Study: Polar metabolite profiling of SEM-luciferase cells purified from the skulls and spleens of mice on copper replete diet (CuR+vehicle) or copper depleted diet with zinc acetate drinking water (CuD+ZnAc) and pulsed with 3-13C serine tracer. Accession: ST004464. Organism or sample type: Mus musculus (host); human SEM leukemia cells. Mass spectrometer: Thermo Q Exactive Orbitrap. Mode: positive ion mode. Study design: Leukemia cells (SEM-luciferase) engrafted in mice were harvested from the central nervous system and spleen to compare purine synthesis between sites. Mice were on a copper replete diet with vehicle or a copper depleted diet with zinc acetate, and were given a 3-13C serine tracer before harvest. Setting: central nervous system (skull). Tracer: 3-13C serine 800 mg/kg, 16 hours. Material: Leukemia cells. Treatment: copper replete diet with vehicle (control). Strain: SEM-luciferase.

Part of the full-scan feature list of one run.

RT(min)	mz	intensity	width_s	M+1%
9.40	171.185	8.9e5	375	-
9.40	175.071	8.2e5	15	-
9.40	755.109	6.9e5	10	-
9.40	844.407	4.5e5	21	60
9.40	257.036	3.9e5	15	-
9.40	184.007	3.7e5	24	-
9.40	325.062	3.1e5	18	-
9.40	260.068	2.3e5	11	-
9.40	358.081	2.2e5	19	-
9.40	378.062	2.2e5	11	-
9.40	403.096	1.8e5	11	-
9.40	343.279	1.7e5	13	-
9.42	239.027	1.3e6	10	-
9.42	210.059	1.1e6	15	-
9.42	360.097	1.0e6	15	-
9.42	262.095	7.3e5	25	-
9.42	791.122	7.0e5	11	-
9.42	187.079	5.5e5	10	-
9.42	445.357	5.5e5	183	-
9.42	360.133	5.3e5	15	-
9.42	126.054	4.8e5	15	-
9.42	365.087	4.8e5	17	-
9.42	646.010	4.3e5	10	-
9.42	664.426	4.3e5	55	-
9.42	428.059	4.1e5	17	-
9.42	411.141	4.0e5	24	-
9.42	420.309	3.6e5	124	-
9.42	141.018	3.1e5	24	-
9.42	652.018	3.0e5	7	-
9.42	325.099	3.0e5	8	-
9.42	446.069	2.9e5	13	-
9.42	302.232	2.8e5	42	-
9.42	123.043	2.5e5	13	-
9.42	158.044	2.2e5	17	-
9.42	178.070	2.1e5	10	-
9.42	367.075	2.1e5	7	-
9.42	198.184	2.1e5	26	-
9.42	319.111	2.1e5	9	-
9.42	621.973	2.0e5	11	-
9.42	703.540	1.7e5	9	-
9.42	120.080	1.7e5	19	-
9.42	266.080	1.5e5	8	-
9.44	192.049	1.4e6	16	-
9.44	235.088	1.2e6	18	-
9.44	255.058	8.6e5	10	-
9.44	343.107	4.3e5	15	-
9.44	365.050	4.0e5	13	-
9.44	572.033	3.7e5	14	-
9.44	307.054	3.0e5	16	-
9.44	184.090	2.8e5	17	-
9.44	212.162	2.6e5	11	-
9.44	312.103	2.5e5	207	-
9.44	255.002	2.4e5	10	-
9.44	202.107	2.1e5	9	-
9.44	202.179	2.1e5	8	-
9.44	129.018	2.1e5	17	-
9.44	124.039	1.8e5	22	-
9.44	292.093	1.7e5	10	-
9.44	295.102	1.6e5	6	-
9.46	278.077	7.3e5	7	-
9.46	402.065	3.9e5	7	-
9.46	276.109	3.8e5	14	-
9.46	456.051	3.6e5	10	-
9.46	300.073	3.5e5	8	-
9.46	277.093	3.0e5	6	-
9.46	490.007	2.4e5	14	-
9.46	117.102	2.3e5	31	-
9.46	388.234	2.3e5	31	-
9.46	96.044	2.2e5	13	-
9.46	322.063	2.1e5	6	-
9.48	466.033	1.1e6	10	-
9.48	771.058	8.5e5	7	-
9.48	232.077	2.9e5	17	-
9.48	347.058	2.8e5	7	-
9.50	545.994	1.0e6	10	-
9.50	484.113	6.8e5	10	-
9.50	131.033	6.4e5	25	-
9.50	484.076	6.1e5	14	-
9.50	353.045	5.3e5	9	-
9.50	480.059	4.9e5	10	-
9.50	591.003	3.6e5	9	-
9.50	274.084	2.9e5	13	-
9.50	83.233	2.8e5	9	-
9.50	491.978	2.7e5	19	-
9.50	83.232	2.3e5	8	-
9.50	179.063	2.0e5	14	-
9.50	248.071	1.9e5	11	-
9.50	247.160	1.8e5	11	-
9.50	128.034	1.5e5	10	-
9.51	112.039	8.4e5	21	-
9.51	245.036	7.0e5	11	-
9.51	646.054	4.4e5	11	-
9.51	386.041	4.1e5	10	-
9.51	912.080	2.9e5	7	-
9.51	416.049	2.8e5	10	-
9.51	297.123	2.3e5	18	-
9.51	118.065	2.1e5	14	-
9.53	104.135	2.5e5	34	-
9.53	227.208	2.3e5	15	-
9.53	570.423	2.0e5	79	-
9.53	158.080	1.6e5	6	-
9.55	220.000	7.6e5	17	-
9.55	756.142	6.1e5	10	-
9.55	697.067	5.9e5	13	-
9.55	607.046	4.3e5	11	-
9.55	939.106	3.6e5	7	-
9.55	811.572	3.5e5	23	-
9.55	118.079	3.1e5	21	-
9.55	527.046	2.7e5	8	-
9.55	154.049	2.6e5	111	-
9.55	289.045	2.5e5	24	-
9.55	372.975	2.5e5	9	-
9.55	465.049	2.5e5	6	-
9.55	965.075	2.4e5	19	-
9.55	156.073	2.2e5	10	-
9.55	425.156	1.7e5	11	-
9.55	156.149	1.6e5	11	-
9.57	851.064	8.8e5	10	37
9.57	532.086	5.8e5	15	-
9.57	347.151	5.7e5	13	-
9.57	798.083	4.9e5	7	-
9.57	912.136	3.2e5	16	-
9.57	758.059	3.0e5	16	-
9.57	748.068	2.8e5	8	-
9.57	300.190	2.8e5	131	-
9.57	129.065	2.4e5	62	-
9.57	708.454	2.4e5	8	-
9.57	426.346	2.1e5	20	-
9.57	787.075	2.1e5	5	-
9.57	200.183	1.7e5	15	-
9.59	143.023	1.0e6	17	-
9.59	950.609	6.7e5	11	83
9.59	918.105	6.4e5	7	-
9.59	110.071	6.2e5	16	-
9.59	465.992	4.9e5	15	-
9.59	868.595	4.4e5	6	-
9.59	679.555	3.9e5	10	-
9.59	116.143	2.7e5	51	-
9.59	401.117	2.7e5	13	-
9.59	114.115	1.9e5	140	-
9.59	109.101	1.7e5	13	-
9.61	847.593	1.4e6	7	90
9.61	706.571	1.3e6	8	-
9.61	777.082	1.2e6	8	-
9.61	371.017	1.2e6	21	16
9.61	717.060	9.2e5	10	-
9.61	728.051	9.1e5	11	-
9.61	104.103	6.3e5	15	-
9.61	739.575	5.5e5	10	68
9.61	549.045	3.8e5	16	-
9.61	788.071	3.3e5	13	-
9.61	898.079	3.1e5	10	-
9.61	698.070	3.0e5	13	-
9.61	132.121	3.0e5	26	-
9.61	80.973	2.7e5	21	-
9.61	242.122	2.3e5	10	-
9.61	94.122	2.1e5	9	-
9.61	210.194	1.9e5	9	-
9.61	396.373	1.9e5	25	-
9.63	917.604	1.3e6	8	14
9.63	880.097	1.0e6	8	65
9.63	988.117	9.9e5	10	24
9.63	512.022	8.0e5	15	-
9.63	270.140	5.9e5	16	-
9.63	820.575	4.2e5	7	-
9.63	869.073	4.1e5	8	-
9.63	97.028	4.0e5	14	-
9.63	78.455	3.9e5	10	-
9.63	711.984	3.9e5	14	-
9.63	407.085	3.5e5	11	-
9.63	70.120	3.5e5	11	-
9.63	78.454	3.3e5	11	-
9.63	70.760	3.2e5	13	-
9.63	842.592	3.1e5	6	-
9.63	233.062	3.1e5	18	-
9.63	70.119	2.8e5	15	-
9.63	320.987	2.6e5	22	-
9.63	668.563	2.6e5	9	-
9.63	288.109	2.3e5	7	-
9.63	466.082	2.3e5	15	-
9.63	821.078	1.9e5	6	-
9.65	284.033	8.8e5	16	-
9.65	576.040	6.8e5	9	37
9.65	342.996	5.7e5	20	-
9.65	636.060	5.6e5	9	-
9.65	653.039	4.5e5	15	-
9.65	794.061	4.4e5	10	-
9.65	858.082	3.5e5	7	88
9.65	182.080	2.8e5	125	-
9.65	838.091	2.5e5	9	-
9.65	104.113	2.4e5	16	-
9.65	313.131	1.8e5	8	-
9.65	723.479	1.6e5	7	-
9.67	142.021	1.3e6	20	-
9.67	283.019	1.2e6	14	-
9.67	646.549	1.1e6	11	50
9.67	179.981	6.7e5	26	-
9.67	757.057	6.3e5	18	-
9.67	470.977	6.2e5	44	-
9.67	157.079	5.9e5	16	-
9.67	680.447	4.6e5	209	-
9.67	680.056	3.8e5	8	-
9.67	493.052	3.7e5	14	-
9.67	717.560	3.6e5	8	-
9.67	896.081	3.4e5	6	-
9.67	439.144	3.1e5	8	-
9.67	929.092	3.0e5	8	-
9.67	138.042	2.4e5	14	-
9.69	457.278	1.2e6	359	27
9.69	787.571	9.8e5	15	-
9.69	120.966	9.8e5	31	-
9.69	755.059	9.3e5	5	-
9.69	825.570	7.7e5	5	-
9.69	353.098	5.7e5	14	-
9.69	570.965	5.6e5	16	-
9.69	684.547	5.3e5	7	-
9.69	105.104	4.6e5	26	-
9.69	141.980	4.5e5	22	-
9.69	326.995	4.3e5	40	-
9.69	755.561	3.5e5	5	-
9.69	161.992	2.9e5	33	-
9.69	282.908	2.8e5	15	-
9.69	400.283	2.2e5	95	-
9.69	506.224	2.1e5	9	-
9.69	156.073	1.7e5	7	-
9.69	784.554	1.5e5	8	-
9.71	945.074	6.4e5	7	-
9.71	306.019	4.9e5	23	32
9.71	232.136	2.9e5	13	-
9.71	248.071	2.6e5	15	-
9.71	138.091	2.5e5	16	-
9.71	204.132	2.3e5	15	-
9.71	112.075	1.8e5	9	-
9.73	685.009	3.0e5	8	-
9.73	150.112	1.6e5	90	-
9.74	142.021	9.7e5	10	-
9.74	210.074	3.3e5	8	-
9.74	461.332	2.3e5	15	-
9.74	473.235	1.4e5	5	-
9.74	782.530	1.4e5	5	-
9.74	156.138	1.4e5	17	-
9.76	221.074	8.4e5	15	-
9.76	902.028	4.9e5	7	-
9.76	522.008	3.0e5	9	-
9.76	358.081	2.8e5	29	-
9.76	297.123	2.3e5	28	-
9.76	782.988	2.2e5	5	-
9.76	174.075	2.1e5	36	-
9.76	104.079	1.9e5	9	-
9.76	314.063	1.9e5	10	-
9.78	235.088	1.1e6	28	-
9.78	641.966	3.3e5	9	-
9.78	349.999	2.2e5	6	-
9.78	858.985	2.1e5	7	-
9.78	614.449	1.8e5	33	-
9.78	234.104	1.7e5	11	-
9.78	588.995	1.7e5	9	-
9.78	665.430	1.6e5	33	-
9.78	419.092	1.5e5	8	-
9.78	650.434	1.4e5	29	-
9.80	761.005	5.0e5	9	-
9.80	543.989	3.9e5	10	-
9.80	402.982	3.0e5	11	-
9.80	293.105	3.0e5	23	-
9.80	120.080	2.0e5	63	-
9.80	115.050	1.6e5	16	-
9.80	88.039	1.6e5	25	-
9.80	607.066	1.5e5	9	-
9.82	160.060	1.4e6	26	-
9.82	278.089	2.4e5	13	-
9.82	668.941	2.1e5	15	-
9.82	486.955	1.9e5	8	-
9.82	347.058	1.9e5	17	-
9.82	200.127	1.4e5	41	-
9.84	422.956	5.0e5	15	-
9.84	527.923	4.1e5	18	-
9.84	502.914	4.1e5	10	-
9.84	247.123	2.9e5	13	-
9.84	443.917	2.5e5	11	-
9.84	173.020	2.2e5	30	-
9.84	403.096	2.1e5	25	-
9.84	214.069	2.1e5	36	-
9.84	232.077	2.0e5	29	-
9.84	325.063	1.7e5	10	-
9.84	251.179	1.7e5	134	-
9.84	206.064	1.5e5	25	-
9.84	174.127	1.4e5	10	-
9.84	245.059	1.4e5	21	-
9.86	606.062	5.2e5	11	-
9.86	379.917	4.4e5	10	-
9.86	545.953	3.9e5	11	-
9.86	299.958	3.8e5	17	-
9.86	283.957	2.8e5	22	-
9.86	459.876	2.8e5	14	-
9.86	845.410	2.8e5	15	-
9.86	71.939	1.8e5	31	-
9.86	747.083	1.7e5	8	-
9.86	533.354	1.5e5	24	-
9.86	189.195	1.4e5	11	-
9.86	766.920	1.4e5	7	-
9.86	185.091	1.2e5	18	-
9.86	199.143	1.2e5	13	-
9.88	253.098	8.1e5	137	-
9.88	625.900	2.4e5	14	-
9.88	466.067	2.4e5	24	-
9.88	263.068	2.1e5	36	-
9.88	475.066	1.8e5	13	-
9.88	617.078	1.7e5	9	-
9.88	190.107	1.7e5	145	-
9.88	429.954	1.6e5	29	-
9.88	71.938	1.5e5	57	-
9.88	140.034	1.5e5	22	-
9.88	269.203	1.4e5	54	-
9.88	280.153	1.4e5	9	-
9.88	267.076	1.4e5	9	-
9.90	402.034	2.8e5	13	-
9.90	158.044	1.8e5	33	-
9.90	196.060	1.7e5	59	-
9.90	284.070	1.4e5	8	-
9.90	131.085	1.1e5	22	-
9.92	248.081	5.5e5	15	-
9.92	487.030	1.5e5	10	-
9.94	476.063	1.0e6	12	17
9.94	263.079	9.6e5	22	-
9.94	156.065	2.4e5	92	-
9.94	765.002	2.3e5	15	-
9.94	124.058	2.2e5	32	-
9.95	623.981	7.3e5	14	20
9.95	357.039	3.7e5	13	-
9.95	319.147	3.1e5	15	-
9.95	290.136	2.9e5	13	-
9.95	681.450	1.8e5	158	-
9.95	432.255	1.6e5	56	-
9.95	468.360	1.6e5	17	-
9.95	135.101	1.5e5	16	-
9.95	87.091	1.4e5	8	-
9.95	256.221	1.4e5	87	-
9.95	150.058	1.3e5	12	-
9.95	146.117	1.3e5	30	-
9.95	155.106	1.2e5	7	-
9.95	472.100	1.1e5	25	-
9.97	175.071	6.6e5	26	-
9.97	185.989	4.1e5	29	-
9.97	104.110	3.0e5	13	-
9.97	305.097	2.8e5	16	-
9.97	243.020	2.4e5	13	-
9.97	283.010	1.7e5	17	-
9.97	531.218	1.6e5	8	-
9.97	401.896	1.6e5	10	-
9.97	368.063	1.5e5	10	-
9.97	386.143	1.3e5	16	-
9.97	160.096	1.1e5	10	-
9.97	96.044	1.1e5	10	-
9.97	133.060	1.1e5	13	-
9.97	353.090	1.0e5	9	-
9.99	146.080	7.8e5	33	-
9.99	142.947	4.9e5	24	-
9.99	309.029	2.1e5	37	-
9.99	198.075	1.8e5	40	-
9.99	170.080	1.7e5	73	-
9.99	163.132	1.6e5	21	-
9.99	177.086	1.5e5	8	-
9.99	142.122	1.4e5	9	-
9.99	181.060	1.4e5	32	-
9.99	114.110	1.3e5	12	-
9.99	219.094	1.1e5	8	-
9.99	178.070	1.1e5	6	-
10.01	276.146	6.8e5	15	-
10.01	148.079	1.9e5	31	-
10.01	504.949	1.9e5	14	-
10.01	220.115	1.5e5	23	-
10.01	172.188	1.3e5	8	-
10.01	424.066	1.3e5	12	-
10.01	155.010	1.2e5	25	-
10.01	70.065	1.1e5	18	-
10.03	483.970	2.3e5	15	-
10.03	256.088	1.3e5	10	-
10.03	358.351	1.1e5	23	-
10.05	216.083	3.5e5	14	-
10.07	300.027	1.9e5	28	-
10.07	247.160	1.3e5	22	-
10.07	117.073	1.2e5	9	-
10.07	491.060	1.1e5	13	-
10.09	184.066	3.8e5	22	-
10.09	347.042	3.1e5	20	-
10.09	144.101	2.6e5	16	-
10.09	200.031	1.8e5	10	-
10.09	577.380	1.5e5	36	-
10.09	621.406	1.3e5	22	-
10.09	368.297	1.2e5	5	-
10.09	176.091	1.1e5	12	-
10.09	192.137	1.0e5	15	-
10.11	729.072	3.2e5	10	-
10.11	291.072	2.4e5	26	-
10.11	289.045	2.0e5	25	-
10.11	277.046	1.8e5	17	-
10.11	136.111	1.6e5	115	-
10.11	138.068	1.6e5	15	-
10.11	411.355	1.5e5	17	-
10.11	305.038	1.4e5	31	-
